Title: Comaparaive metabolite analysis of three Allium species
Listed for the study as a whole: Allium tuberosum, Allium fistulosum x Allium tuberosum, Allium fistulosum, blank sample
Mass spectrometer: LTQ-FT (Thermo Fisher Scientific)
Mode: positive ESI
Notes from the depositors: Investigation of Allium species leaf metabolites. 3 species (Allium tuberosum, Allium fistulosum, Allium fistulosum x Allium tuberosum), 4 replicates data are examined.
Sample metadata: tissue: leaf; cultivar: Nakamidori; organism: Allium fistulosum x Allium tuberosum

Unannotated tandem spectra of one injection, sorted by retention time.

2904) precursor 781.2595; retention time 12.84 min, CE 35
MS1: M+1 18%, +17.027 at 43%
763.3148 ... 318
745.7475 ... 378
744.0856 ... 224
737.2380 ... 249
734.9119 ... 400
715.5602 ... 245
700.9322 ... 182
698.0536 ... 610
697.4216 ... 103
690.5574 ... 1000
665.3583 ... 141
663.5001 ... 314
651.2829 ... 282
650.0409 ... 295
637.2350 ... 451
628.0059 ... 103
618.9438 ... 252
605.7297 ... 133
595.1494 ... 113
593.0397 ... 793
577.5594 ... 352
575.2288 ... 185
564.4235 ... 284
545.7075 ... 958
538.0315 ... 252
516.6694 ... 317
404.9425 ... 332
368.2740 ... 723
364.8974 ... 532
325.3483 ... 756
315.7509 ... 440
308.8530 ... 103
307.2085 ... 492
267.2099 ... 142
257.0028 ... 469
239.8765 ... 622

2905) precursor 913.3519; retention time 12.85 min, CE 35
869.3048 ... 183
781.8045 ... 147
781.0971 ... 209
761.3648 ... 99
696.2415 ... 91
649.8788 ... 912
648.8306 ... 324
647.9972 ... 195
646.7165 ... 92
631.4160 ... 164
629.6260 ... 92
589.0724 ... 140
558.8051 ... 93
516.7491 ... 201
498.8838 ... 83
497.1837 ... 103
479.9355 ... 117
475.2611 ... 229
459.7919 ... 375
458.7684 ... 1000
457.7365 ... 329
456.9694 ... 113
417.7142 ... 117
416.9601 ... 482
405.4376 ... 230
364.7073 ... 754
342.7142 ... 330
327.3233 ... 131
324.3291 ... 125
315.1944 ... 103
309.3279 ... 267
307.0660 ... 274
286.1015 ... 258
284.9017 ... 674
266.2183 ... 84
258.0701 ... 152

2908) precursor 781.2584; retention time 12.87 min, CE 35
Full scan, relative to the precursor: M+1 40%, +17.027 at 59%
763.2426 ... 241
762.3101 ... 208
749.6697 ... 768
719.4225 ... 313
698.5217 ... 851
697.6116 ... 779
693.0704 ... 562
680.3782 ... 312
661.8828 ... 531
648.6579 ... 1000
631.2347 ... 648
630.4506 ... 252
612.2529 ... 245
605.9373 ... 565
588.9813 ... 287
515.6269 ... 339
475.0759 ... 414
409.0901 ... 274
399.3696 ... 957
367.1492 ... 757
365.9907 ... 214
364.9836 ... 311
325.0562 ... 235
261.0737 ... 209

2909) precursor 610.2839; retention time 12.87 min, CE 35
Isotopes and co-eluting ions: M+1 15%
592.2979 ... 42
578.2698 ... 71
577.2830 ... 247
449.3303 ... 217
448.2355 ... 1000
436.1852 ... 136
398.2458 ... 233
397.3176 ... 975
368.2162 ... 112
366.2500 ... 44
365.2256 ... 123
236.2111 ... 65
195.0737 ... 127

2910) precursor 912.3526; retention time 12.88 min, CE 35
780.7231 ... 244
777.8659 ... 65
759.5483 ... 109
741.9929 ... 62
648.7370 ... 1000
631.1293 ... 129
629.9566 ... 102
629.2233 ... 218
516.4281 ... 439
498.6520 ... 338
497.6797 ... 103
475.0304 ... 70
457.0779 ... 467
441.0626 ... 252
438.7934 ... 104
420.8114 ... 56
417.1486 ... 123
416.3044 ... 52
402.9160 ... 71
401.0123 ... 56
364.6829 ... 888
362.1666 ... 144
347.9858 ... 91
347.2932 ... 148
346.6885 ... 62
338.8327 ... 59
326.9054 ... 331
325.2148 ... 377
309.2890 ... 86
307.9766 ... 55
307.0289 ... 369
284.9515 ... 198
272.9363 ... 64
271.0277 ... 77
269.0002 ... 115
255.1236 ... 143

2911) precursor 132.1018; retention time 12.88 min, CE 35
86.0854 ... 1000

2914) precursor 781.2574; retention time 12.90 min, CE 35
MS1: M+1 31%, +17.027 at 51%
762.2303 ... 289
761.0651 ... 252
745.1959 ... 236
737.1773 ... 482
707.7938 ... 975
698.6139 ... 162
697.5708 ... 646
693.8835 ... 412
687.6459 ... 313
685.7950 ... 243
665.0761 ... 205
651.9053 ... 508
648.3731 ... 548
647.2315 ... 291
619.2119 ... 170
606.1078 ... 83
576.7253 ... 1000
532.3229 ... 219
516.6707 ... 148
515.1442 ... 212
511.1002 ... 407
498.3087 ... 495
478.9195 ... 541
440.8608 ... 776
439.8088 ... 164
433.8813 ... 452
393.6705 ... 92
308.3057 ... 151
264.8035 ... 122

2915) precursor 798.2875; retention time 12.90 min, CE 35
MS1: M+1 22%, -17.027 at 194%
776.1750 ... 643
754.3938 ... 672
705.9575 ... 247
666.4968 ... 161
649.2278 ... 436
609.5380 ... 209
603.6396 ... 741
567.2949 ... 177
504.6124 ... 760
454.2927 ... 1000

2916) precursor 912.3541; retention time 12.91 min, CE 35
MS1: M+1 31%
894.2324 ... 249
780.7310 ... 484
763.2953 ... 78
759.6998 ... 381
649.0497 ... 629
648.2724 ... 59
630.8064 ... 138
572.9248 ... 246
570.6040 ... 70
522.7167 ... 142
516.5673 ... 234
499.2522 ... 97
496.0984 ... 185
462.0551 ... 151
458.8983 ... 363
457.9370 ... 127
441.1047 ... 242
417.0989 ... 465
400.8737 ... 130
365.1766 ... 144
363.0425 ... 32
362.2054 ... 173
327.2010 ... 70
326.2986 ... 101
325.0990 ... 1000
309.1160 ... 218
306.9926 ... 174
289.1046 ... 74
287.1157 ... 54
285.0402 ... 668
266.1031 ... 47
255.2566 ... 47

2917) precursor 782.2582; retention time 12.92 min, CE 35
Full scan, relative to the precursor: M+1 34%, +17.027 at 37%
775.7819 ... 125
773.2441 ... 516
769.7498 ... 56
766.5545 ... 807
763.8215 ... 1000
759.9305 ... 200
744.2890 ... 281
734.5864 ... 513
717.4875 ... 278
708.6373 ... 709
698.2637 ... 274
693.6858 ... 405
651.0861 ... 634
638.1369 ... 452
627.3489 ... 93
578.7921 ... 275
560.2331 ... 343
556.3018 ... 329
549.0518 ... 55
536.1270 ... 93
512.0218 ... 216
422.0293 ... 178
379.6553 ... 264
324.3661 ... 302
249.1325 ... 205
242.1213 ... 87

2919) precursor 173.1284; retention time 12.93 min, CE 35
163.9597 ... 68
160.8078 ... 98
156.1991 ... 46
155.0356 ... 301
153.1663 ... 41
145.1745 ... 138
143.0525 ... 62
131.9735 ... 1000
127.0969 ... 151
117.1261 ... 46
115.0066 ... 37
99.0038 ... 61

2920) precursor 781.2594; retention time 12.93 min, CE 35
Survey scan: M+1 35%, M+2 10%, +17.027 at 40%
763.2181 ... 526
756.3492 ... 180
737.8318 ... 552
723.1202 ... 215
707.9079 ... 662
698.8658 ... 927
697.3200 ... 1000
690.8055 ... 319
680.3782 ... 411
664.1565 ... 218
648.9709 ... 583
571.0138 ... 243
517.2206 ... 229
491.7435 ... 180
463.9121 ... 156
397.1533 ... 519
363.2543 ... 156
293.0899 ... 410
